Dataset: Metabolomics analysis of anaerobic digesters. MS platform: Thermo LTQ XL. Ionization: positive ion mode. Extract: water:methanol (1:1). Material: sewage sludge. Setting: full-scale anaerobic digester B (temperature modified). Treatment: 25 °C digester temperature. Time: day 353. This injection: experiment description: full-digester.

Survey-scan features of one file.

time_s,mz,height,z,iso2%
767,286.120,6.0e4,-,-
767,286.108,5.6e4,-,-
767,79.988,2.5e4,-,-
767,308.104,2.4e4,-,-
767,104.993,1.8e4,-,-
767,79.990,1.7e4,-,-
767,237.979,1.0e4,-,-
767,451.649,1.0e4,-,-
768,268.097,4.4e4,-,-
768,194.683,9.2e3,-,-
769,82.026,2.0e4,-,-
769,82.944,7.1e3,-,-
770,222.151,1.9e4,-,-
770,243.287,9.6e3,-,-
770,146.094,8.5e3,-,-
771,96.921,3.1e4,-,-
771,101.071,3.1e4,-,-
771,98.919,1.0e4,-,-
771,466.622,1.0e4,-,-
771,266.157,7.5e3,-,-
772,104.107,2.1e4,-,-
772,286.254,8.9e3,-,-
772,306.263,8.7e3,-,-
773,77.071,1.4e4,-,-
774,193.145,1.2e4,-,-
774,220.941,7.6e3,-,-
775,325.073,8.7e4,-,-
775,326.068,6.3e4,-,-
775,146.093,2.5e4,-,-
775,289.113,1.9e4,-,-
775,207.159,9.3e3,-,-
775,158.912,9.2e3,-,-
775,308.101,2.8e4,-,-
775,176.139,2.6e4,-,-
775,118.086,2.6e4,-,-
775,237.978,1.1e4,-,-
776,286.107,4.2e4,-,-
776,268.103,3.0e4,-,-
776,507.328,1.8e4,-,-
776,112.895,1.7e4,-,-
776,104.990,1.5e4,-,-
776,199.180,8.7e3,-,-
776,502.373,7.9e3,-,-
776,305.156,7.7e3,-,-
777,364.091,3.8e4,-,-
777,435.250,1.6e4,-,-
778,180.978,9.7e4,-,-
778,268.097,4.9e4,-,-
778,286.100,1.5e4,-,-
778,61.047,1.0e4,-,-
778,324.079,9.6e3,-,-
779,286.128,1.2e4,-,-
779,286.098,1.2e4,-,-
779,146.099,9.0e3,-,-
780,463.302,3.2e4,1,-
780,384.081,1.5e4,-,-
780,98.975,9.2e3,-,-
781,96.921,3.0e4,-,-
781,286.135,9.4e3,-,-
782,80.948,1.5e4,-,-
783,420.280,1.1e4,-,-
783,64.017,8.9e3,-,-
783,123.091,2.8e5,-,-
784,325.072,6.2e4,-,-
784,269.100,1.1e4,-,-
785,101.071,4.4e4,-,-
785,158.984,1.0e4,-,-
786,370.295,1.1e4,-,-
788,178.125,5.5e4,-,-
788,286.107,3.1e4,-,-
788,204.141,3.0e4,-,-
788,158.985,8.7e3,-,-
788,193.143,7.8e3,-,-
790,83.060,1.1e4,-,-
790,144.982,1.0e4,-,-
791,65.019,3.0e4,-,-
791,286.096,9.0e3,-,-
792,268.097,5.1e4,-,-
792,80.948,1.4e4,-,-
792,182.031,8.4e3,-,-
792,464.305,7.5e3,-,-
793,74.096,1.5e5,-,-
793,164.106,5.0e4,-,-
793,419.276,3.9e4,-,-
793,82.026,2.1e4,-,-
793,261.130,1.0e4,-,-
793,391.224,7.9e3,-,-
794,164.115,2.6e4,-,-
794,146.094,1.7e4,-,-
794,286.130,1.0e4,-,-
794,59.062,9.2e3,-,-
794,270.094,8.7e3,-,-
795,123.091,2.7e5,-,-
795,165.109,2.7e5,-,-
795,269.100,1.2e4,-,-
796,207.158,1.2e4,-,-
797,370.295,1.1e4,-,-
798,217.104,9.3e3,-,-
798,168.122,8.9e3,-,-
799,192.141,1.2e5,-,-
